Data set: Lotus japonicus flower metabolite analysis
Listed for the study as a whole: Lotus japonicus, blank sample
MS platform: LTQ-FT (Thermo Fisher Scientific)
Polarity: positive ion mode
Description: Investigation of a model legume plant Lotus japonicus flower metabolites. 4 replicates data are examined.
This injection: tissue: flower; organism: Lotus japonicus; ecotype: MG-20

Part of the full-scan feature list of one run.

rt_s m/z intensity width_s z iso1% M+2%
1915 305.171 1.4e4 28 - - -
1917 266.233 5.2e4 12 1 16 -
1919 301.140 1.5e4 8 - - -
1920 253.221 2.9e4 5 - - -
1922 756.439 3.2e4 18 - - -
1923 260.113 1.4e5 3 - - -
1924 407.193 4.5e4 7 - - -
1925 740.289 9.2e4 7 1 41 -
1925 252.217 6.2e4 15 - - -
1925 958.510 4.8e4 13 1 31 -
1925 265.143 4.3e4 10 - - -
1925 745.245 3.3e4 7 - - -
1925 249.206 5.6e4 6 - - -
1926 384.118 1.2e5 5 - - -
1926 932.506 1.5e4 14 - - -
1927 957.506 8.4e4 14 - - -
1927 551.262 3.2e4 9 - - -
1928 277.139 4.6e4 6 - - -
1928 317.066 2.9e4 9 - - -
1930 301.139 3.0e4 5 - - -
1931 373.263 2.8e4 4 - - -
1931 249.206 5.6e4 6 - - -
1931 633.292 3.0e4 7 - - -
1931 586.291 1.6e4 7 - - -
1932 318.192 5.9e4 2 - - -
1932 1217.597 2.3e4 6 1 68 -
1933 1091.565 3.4e4 8 - - -
1934 284.207 1.3e5 5 - - -
1934 266.233 5.1e4 14 - - -
1934 730.422 1.8e4 6 - - -
1935 1092.569 1.9e4 8 - - -
1936 502.265 2.1e4 9 - - -
1937 606.258 2.7e4 8 - - -
1937 300.204 1.1e5 3 - - -
1937 285.209 7.4e4 3 - - -
1937 277.138 3.5e4 3 - - -
1937 749.357 1.6e4 4 - - -
1937 744.402 4.5e4 11 1 39 -
1937 727.375 1.9e4 11 - - -
1938 284.207 1.2e5 6 - - -
1939 249.206 6.3e4 6 - - -
1940 391.284 1.5e4 25 - - -
1941 761.393 1.3e4 5 - - -
1942 388.254 2.6e4 8 - - -
1942 249.206 5.7e4 6 - - -
1942 394.280 2.4e4 9 - - -
1943 371.205 3.1e4 3 - - -
1943 730.423 1.4e4 6 - - -
1944 283.176 2.9e4 3 - - -
1944 373.263 1.4e4 8 - - -
1945 890.461 3.7e4 10 1 36 -
1945 260.113 3.4e4 6 - - -
1946 266.233 5.3e4 6 - - -
1946 960.526 3.2e4 14 - - -
1947 971.486 7.4e4 12 1 51 -
1947 252.217 6.2e4 7 1 12 -
1947 256.176 9.6e4 3 - - -
1947 305.155 6.6e4 3 - - -
1948 959.523 6.4e4 13 - - -
1948 663.303 3.8e4 9 1 41 -
1948 932.508 1.9e4 19 - - -
1949 240.181 4.0e4 11 - - -
1949 329.235 6.7e4 3 - - -
1950 266.233 5.3e4 5 - - -
1950 454.228 1.9e4 8 - - -
1950 976.461 1.7e4 6 - - -
1951 239.147 6.7e4 3 - - -
1953 1085.555 1.8e4 10 - - -
1954 260.113 3.1e4 9 - - -
1956 614.375 2.3e4 7 - - -
1956 576.302 2.0e4 8 - - -
1957 492.244 6.6e4 9 1 21 -
1957 252.217 5.6e4 7 - - -
1958 656.386 4.0e4 9 1 44 -
1958 597.349 2.7e4 6 - - -
1958 465.342 2.3e4 7 - - -
1959 373.262 2.0e4 6 - - -
1960 1099.533 6.3e4 12 1 71 27
1961 305.173 6.1e4 3 - - -
1963 630.337 1.8e4 4 - - -
1964 295.267 5.8e4 42 - - -
1964 607.261 3.8e4 15 - - -
1964 587.286 2.3e4 12 - - -
1965 252.217 6.9e4 7 - - -
1966 261.132 1.2e5 3 - - -
1966 266.233 5.8e4 13 - - -
1966 629.334 4.4e4 15 - - -
1966 305.157 3.0e4 10 - - -
1966 207.159 1.5e4 12 - - -
1967 1190.531 2.7e4 10 - - -
1967 603.751 2.4e4 6 - - -
1967 260.149 1.7e4 5 - - -
1968 1169.552 1.3e5 9 1 25 -
1968 261.131 2.1e4 4 - - -
1968 352.642 1.7e4 10 - - -
1969 606.258 9.4e4 16 - - -
1969 585.266 7.8e4 11 - - -
1970 249.206 6.7e4 14 - - -
1970 1189.528 3.8e4 11 - - -
1970 603.249 3.4e4 8 - - -
